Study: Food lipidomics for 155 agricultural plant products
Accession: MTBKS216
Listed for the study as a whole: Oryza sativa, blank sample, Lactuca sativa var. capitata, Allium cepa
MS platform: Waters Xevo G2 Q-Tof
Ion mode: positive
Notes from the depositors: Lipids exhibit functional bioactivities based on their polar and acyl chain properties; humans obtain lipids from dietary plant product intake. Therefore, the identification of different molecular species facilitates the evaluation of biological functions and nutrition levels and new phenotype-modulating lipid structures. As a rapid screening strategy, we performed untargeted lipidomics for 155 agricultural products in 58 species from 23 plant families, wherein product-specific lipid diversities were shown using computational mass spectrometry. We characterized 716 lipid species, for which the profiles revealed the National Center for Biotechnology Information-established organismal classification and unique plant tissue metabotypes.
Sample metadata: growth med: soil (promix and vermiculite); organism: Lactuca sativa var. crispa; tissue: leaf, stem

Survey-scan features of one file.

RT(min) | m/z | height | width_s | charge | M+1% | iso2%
8.14 | 712.478 | 8.6e2 | 12 | - | - | -
8.14 | 889.529 | 5.1e2 | 2 | 1 | 83 | -
8.14 | 125.109 | 4.8e2 | 1 | - | - | -
8.14 | 392.294 | 2.9e2 | 2 | - | - | -
8.15 | 691.489 | 7.6e2 | 3 | - | - | -
8.15 | 334.264 | 5.7e2 | 3 | - | - | -
8.15 | 971.847 | 4.0e2 | 2 | - | - | -
8.15 | 952.834 | 3.1e2 | 6 | - | - | -
8.15 | 966.824 | 2.8e2 | 5 | - | - | -
8.15 | 391.284 | 1.4e3 | 59 | - | - | -
8.15 | 910.787 | 1.1e3 | 4 | - | - | -
8.15 | 773.498 | 8.9e2 | 3 | - | - | -
8.15 | 889.548 | 6.1e2 | 4 | 1 | 69 | -
8.15 | 949.802 | 5.4e2 | 5 | - | - | -
8.15 | 873.558 | 4.3e2 | 2 | - | - | -
8.15 | 794.699 | 3.9e2 | 3 | - | - | -
8.15 | 928.789 | 3.7e2 | 3 | - | - | -
8.15 | 713.501 | 3.2e2 | 3 | - | - | -
8.15 | 849.754 | 9.3e2 | 6 | - | - | -
8.15 | 170.124 | 7.1e2 | 4 | - | - | -
8.15 | 1090.827 | 7.1e2 | 2 | - | - | -
8.15 | 796.727 | 6.8e2 | 8 | - | - | -
8.15 | 183.147 | 6.3e2 | 2 | - | - | -
8.16 | 1022.879 | 1.4e3 | 5 | - | - | -
8.16 | 1023.897 | 1.2e3 | 7 | - | - | -
8.16 | 887.776 | 1.2e3 | 9 | - | - | -
8.16 | 888.794 | 1.1e3 | 6 | - | - | -
8.16 | 713.491 | 6.1e2 | 33 | - | - | -
8.16 | 962.844 | 3.9e2 | 4 | - | - | -
8.16 | 780.555 | 3.9e2 | 4 | - | - | -
8.18 | 886.776 | 1.2e3 | 6 | - | - | -
8.18 | 601.556 | 8.5e2 | 7 | - | - | -
8.18 | 948.813 | 6.1e2 | 5 | - | - | -
8.18 | 851.711 | 5.6e2 | 6 | - | - | -
8.18 | 392.284 | 3.4e2 | 6 | - | - | -
8.19 | 872.575 | 1.2e3 | 7 | - | - | -
8.19 | 958.842 | 4.5e2 | 10 | - | - | -
8.19 | 404.779 | 4.2e2 | 10 | - | - | -
8.19 | 599.496 | 3.8e2 | 6 | - | - | -
8.21 | 582.627 | 9.3e2 | 6 | - | - | -
8.21 | 688.487 | 7.6e2 | 8 | - | - | -
8.21 | 715.520 | 7.3e2 | 14 | - | - | -
8.21 | 873.631 | 6.8e2 | 5 | - | - | -
8.21 | 118.088 | 4.6e2 | 10 | - | - | -
8.21 | 1024.899 | 4.5e2 | 8 | - | - | -
8.21 | 961.833 | 4.5e2 | 8 | - | - | -
8.22 | 901.824 | 9.2e2 | 5 | - | - | -
8.22 | 873.909 | 5.4e2 | 4 | - | - | -
8.22 | 872.998 | 5.2e2 | 3 | - | - | -
8.22 | 583.618 | 4.2e2 | 5 | - | - | -
8.22 | 855.753 | 3.7e2 | 3 | - | - | -
8.22 | 710.473 | 3.3e2 | 9 | - | - | -
8.23 | 893.696 | 1.1e3 | 6 | 1 | 78 | -
8.23 | 1002.876 | 9.1e2 | 7 | 1 | 83 | -
8.23 | 928.807 | 7.2e2 | 9 | - | - | -
8.23 | 960.801 | 5.8e2 | 5 | - | - | -
8.23 | 575.502 | 5.6e2 | 11 | - | - | -
8.23 | 691.506 | 5.0e2 | 17 | - | - | -
8.23 | 602.556 | 4.8e2 | 6 | - | - | -
8.23 | 929.791 | 3.2e2 | 6 | - | - | -
8.23 | 930.822 | 3.0e2 | 6 | - | - | -
8.23 | 895.544 | 2.9e2 | 9 | - | - | -
8.23 | 759.588 | 2.9e2 | 6 | - | - | -
8.24 | 988.850 | 1.6e3 | 10 | 1 | 70 | -
8.24 | 673.681 | 8.9e2 | 6 | - | - | -
8.24 | 704.646 | 6.3e2 | 5 | - | - | -
8.24 | 958.815 | 4.5e2 | 5 | - | - | -
8.26 | 665.677 | 1.5e3 | 5 | - | - | -
8.26 | 149.929 | 9.0e2 | 11 | - | - | -
8.26 | 666.689 | 6.7e2 | 6 | - | - | -
8.26 | 810.727 | 4.9e2 | 5 | - | - | -
8.26 | 837.759 | 3.0e2 | 6 | - | - | -
8.27 | 704.629 | 1.0e3 | 7 | 1 | 50 | -
8.27 | 647.670 | 3.9e2 | 6 | - | - | -
8.27 | 894.562 | 3.7e2 | 4 | - | - | -
8.27 | 785.553 | 3.4e2 | 7 | - | - | -
8.29 | 1232.877 | 7.5e2 | 5 | - | - | -
8.29 | 1014.878 | 5.9e2 | 8 | 1 | 85 | -
8.29 | 912.789 | 5.6e2 | 12 | - | - | -
8.29 | 410.381 | 5.6e2 | 7 | - | - | -
8.29 | 535.429 | 5.0e2 | 8 | - | - | -
8.29 | 959.855 | 2.9e2 | 6 | - | - | -
8.29 | 986.838 | 2.8e2 | 8 | - | - | -
8.31 | 903.737 | 1.4e3 | 7 | - | - | -
8.31 | 811.554 | 1.2e3 | 4 | 1 | 25 | -
8.31 | 992.849 | 8.2e2 | 7 | - | - | -
8.31 | 813.541 | 6.9e2 | 6 | 1 | 30 | -
8.31 | 322.268 | 6.7e2 | 5 | - | - | -
8.31 | 808.544 | 3.8e2 | 12 | - | - | -
8.31 | 798.736 | 3.7e2 | 6 | - | - | -
8.31 | 727.632 | 3.5e2 | 4 | - | - | -
8.31 | 111.094 | 3.1e2 | 14 | - | - | -
8.32 | 968.832 | 5.5e2 | 10 | 1 | 81 | -
8.32 | 763.720 | 4.2e2 | 9 | - | - | -
8.32 | 919.735 | 3.3e2 | 8 | - | - | -
8.33 | 784.549 | 9.7e2 | 10 | - | - | -
8.33 | 537.439 | 9.0e2 | 21 | - | - | -
8.33 | 797.720 | 7.8e2 | 8 | - | - | -
8.33 | 861.774 | 6.9e2 | 9 | - | - | -
8.33 | 715.509 | 5.9e2 | 19 | - | - | -
8.33 | 797.761 | 5.1e2 | 7 | - | - | -
8.33 | 966.818 | 3.8e2 | 11 | - | - | -
8.33 | 692.519 | 3.1e2 | 3 | - | - | -
8.34 | 190.957 | 5.6e2 | 12 | - | - | -
8.34 | 392.775 | 4.0e2 | 3 | - | - | -
8.34 | 685.649 | 3.7e2 | 6 | - | - | -
8.35 | 409.386 | 1.4e3 | 7 | - | - | -
8.35 | 860.776 | 6.7e2 | 7 | - | - | -
8.35 | 704.636 | 4.6e2 | 6 | - | - | -
8.35 | 118.089 | 3.0e2 | 5 | - | - | -
8.37 | 872.578 | 8.4e2 | 11 | - | - | -
8.37 | 392.285 | 4.6e2 | 13 | - | - | -
8.37 | 676.609 | 3.8e2 | 5 | - | - | -
8.37 | 139.123 | 3.8e2 | 5 | - | - | -
8.37 | 756.538 | 3.5e2 | 11 | - | - | -
8.39 | 590.601 | 1.6e3 | 5 | 1 | 21 | -
8.39 | 697.480 | 5.3e2 | 8 | - | - | -
8.39 | 859.815 | 4.7e2 | 4 | - | - | -
8.39 | 183.153 | 4.0e2 | 6 | - | - | -
8.39 | 591.588 | 4.0e2 | 7 | - | - | -
8.39 | 696.462 | 2.9e2 | 7 | - | - | -
8.41 | 860.760 | 9.8e2 | 7 | - | - | -
8.41 | 147.926 | 7.8e2 | 9 | - | - | -
8.41 | 890.042 | 3.8e2 | 7 | - | - | -
8.41 | 785.534 | 2.9e2 | 7 | - | - | -
8.42 | 886.781 | 1.6e3 | 7 | 1 | 68 | -
8.42 | 188.958 | 7.6e2 | 23 | - | - | -
8.42 | 972.858 | 3.9e2 | 8 | - | - | -
8.42 | 985.846 | 3.5e2 | 4 | - | - | -
8.43 | 749.623 | 6.9e2 | 4 | - | - | -
8.43 | 750.630 | 6.0e2 | 4 | - | - | -
8.43 | 977.834 | 5.8e2 | 7 | 1 | 78 | -
8.43 | 1036.890 | 5.7e2 | 7 | - | - | -
8.43 | 976.816 | 4.9e2 | 6 | - | - | -
8.44 | 894.567 | 2.8e2 | 11 | - | - | -
8.46 | 758.568 | 6.4e2 | 18 | - | - | -
8.46 | 913.804 | 3.2e2 | 7 | - | - | -
8.47 | 774.711 | 9.7e2 | 6 | 1 | 69 | -
8.47 | 927.821 | 9.0e2 | 12 | - | - | -
8.47 | 891.829 | 8.6e2 | 7 | - | - | -
8.47 | 713.500 | 5.4e2 | 5 | - | - | -
8.47 | 673.482 | 5.3e2 | 6 | - | - | -
8.47 | 863.795 | 3.7e2 | 6 | - | - | -
8.47 | 862.793 | 3.4e2 | 7 | - | - | -
8.47 | 870.697 | 3.1e2 | 8 | - | - | -
8.49 | 409.378 | 1.2e3 | 5 | - | - | -
8.49 | 853.737 | 9.0e2 | 3 | 1 | 36 | -
8.49 | 964.850 | 8.0e2 | 6 | - | - | -
8.49 | 918.812 | 6.2e2 | 4 | - | - | -
8.49 | 716.498 | 4.8e2 | 9 | - | - | -
8.49 | 188.962 | 4.4e2 | 5 | - | - | -
8.49 | 978.872 | 4.0e2 | 6 | - | - | -
8.49 | 863.767 | 3.8e2 | 7 | - | - | -
8.50 | 877.809 | 1.1e3 | 6 | - | - | -
8.50 | 759.565 | 4.2e2 | 9 | - | - | -
8.50 | 965.827 | 3.9e2 | 9 | - | - | -
8.50 | 892.792 | 3.9e2 | 4 | - | - | -
8.50 | 776.728 | 3.1e2 | 4 | - | - | -
8.51 | 984.842 | 4.9e2 | 6 | - | - | -
8.51 | 893.541 | 4.7e2 | 6 | - | - | -
8.51 | 129.103 | 4.1e2 | 4 | - | - | -
8.51 | 710.464 | 3.5e2 | 6 | - | - | -
8.51 | 279.163 | 2.9e2 | 8 | - | - | -
8.52 | 660.643 | 5.5e2 | 6 | - | - | -
8.52 | 892.823 | 5.1e2 | 5 | - | - | -
8.52 | 1144.372 | 5.0e2 | 6 | - | - | -
8.52 | 991.861 | 3.3e2 | 6 | 1 | 99 | -
8.52 | 410.395 | 3.1e2 | 5 | - | - | -
8.52 | 338.339 | 2.9e2 | 7 | - | - | -
8.52 | 812.757 | 2.9e2 | 12 | - | - | -
8.52 | 917.812 | 2.8e2 | 5 | - | - | -
8.54 | 691.510 | 8.1e2 | 9 | - | - | -
8.54 | 660.665 | 6.0e2 | 6 | - | - | -
8.54 | 715.496 | 5.9e2 | 12 | - | - | -
8.54 | 695.449 | 5.7e2 | 7 | - | - | -
8.54 | 641.622 | 4.7e2 | 3 | - | - | -
8.54 | 635.651 | 3.8e2 | 6 | - | - | -
8.54 | 545.503 | 3.0e2 | 5 | - | - | -
8.55 | 915.819 | 1.4e3 | 4 | - | - | -
8.55 | 1206.329 | 9.9e2 | 4 | - | - | -
8.55 | 916.836 | 9.5e2 | 7 | 1 | 48 | -
8.55 | 878.786 | 6.5e2 | 7 | - | - | -
8.55 | 169.130 | 4.6e2 | 7 | - | - | -
8.55 | 896.677 | 3.4e2 | 6 | - | - | -
8.55 | 717.523 | 3.4e2 | 11 | - | - | -
8.55 | 880.747 | 3.3e2 | 3 | - | - | -
8.56 | 536.426 | 1.2e3 | 5 | - | - | -
8.56 | 915.808 | 1.1e3 | 7 | - | - | -
8.56 | 879.723 | 1.1e3 | 3 | - | - | -
8.56 | 837.751 | 6.0e2 | 8 | - | - | -
8.56 | 782.575 | 5.1e2 | 3 | - | - | -
8.56 | 688.475 | 4.1e2 | 8 | - | - | -
8.56 | 809.575 | 3.3e2 | 3 | - | - | -
8.57 | 812.734 | 3.7e2 | 3 | - | - | -
8.57 | 721.494 | 3.6e2 | 4 | - | - | -
8.57 | 862.756 | 3.3e2 | 7 | - | - | -
8.58 | 892.799 | 6.4e2 | 3 | - | - | -
8.58 | 990.885 | 5.6e2 | 3 | - | - | -
8.58 | 719.455 | 5.3e2 | 5 | - | - | -
8.58 | 984.861 | 5.0e2 | 12 | - | - | -
